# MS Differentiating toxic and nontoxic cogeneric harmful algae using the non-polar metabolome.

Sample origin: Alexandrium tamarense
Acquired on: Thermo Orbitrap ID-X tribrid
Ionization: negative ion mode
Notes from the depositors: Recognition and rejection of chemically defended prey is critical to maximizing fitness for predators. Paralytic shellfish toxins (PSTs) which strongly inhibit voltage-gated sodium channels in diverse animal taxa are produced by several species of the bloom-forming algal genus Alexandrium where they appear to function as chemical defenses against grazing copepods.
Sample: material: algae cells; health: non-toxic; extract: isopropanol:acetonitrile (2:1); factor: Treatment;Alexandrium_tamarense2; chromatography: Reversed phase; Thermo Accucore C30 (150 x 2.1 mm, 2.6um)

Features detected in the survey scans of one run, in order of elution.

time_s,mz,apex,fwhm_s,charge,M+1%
365,299.099,4.3e5,22,-,-
365,1147.713,3.3e5,4,1,88
365,997.582,1.4e5,2,-,-
365,493.427,1.1e5,4,-,-
366,728.538,1.6e5,3,-,-
367,791.616,1.4e5,3,1,62
367,750.503,1.3e5,7,-,-
368,693.531,6.0e5,6,1,43
368,638.553,2.8e5,3,1,39
368,654.500,2.5e5,4,-,-
368,670.563,1.8e5,4,1,39
368,873.662,1.4e5,8,1,68
368,899.678,1.2e5,14,-,-
368,629.547,4.4e5,4,1,34
368,566.551,2.9e5,3,1,38
368,1180.117,2.8e5,3,1,84
368,898.580,2.0e5,5,1,58
368,961.699,1.3e5,4,1,49
368,465.018,1.1e5,24,-,-
368,762.548,1.1e5,3,-,-
369,1018.512,3.7e5,4,1,74
369,724.540,1.9e5,6,1,34
369,723.484,2.5e5,7,1,40
370,749.499,3.1e5,8,-,-
370,1431.880,1.5e5,3,1,105
370,997.582,1.6e5,4,-,-
371,1664.158,1.9e5,4,1,72
371,677.545,1.2e5,8,-,-
371,1001.543,6.5e5,4,1,61
371,810.556,5.5e5,5,1,42
371,1576.131,2.8e5,5,1,104
371,1334.750,2.6e5,6,1,103
371,1004.543,2.3e5,4,-,-
371,723.535,2.0e5,7,-,-
371,1631.096,1.8e5,4,1,43
371,1161.562,1.5e5,5,-,-
371,1582.141,1.4e5,3,-,-
371,1797.168,1.4e5,4,1,94
371,1111.565,1.1e5,6,1,60
371,1952.144,1.1e5,4,1,185
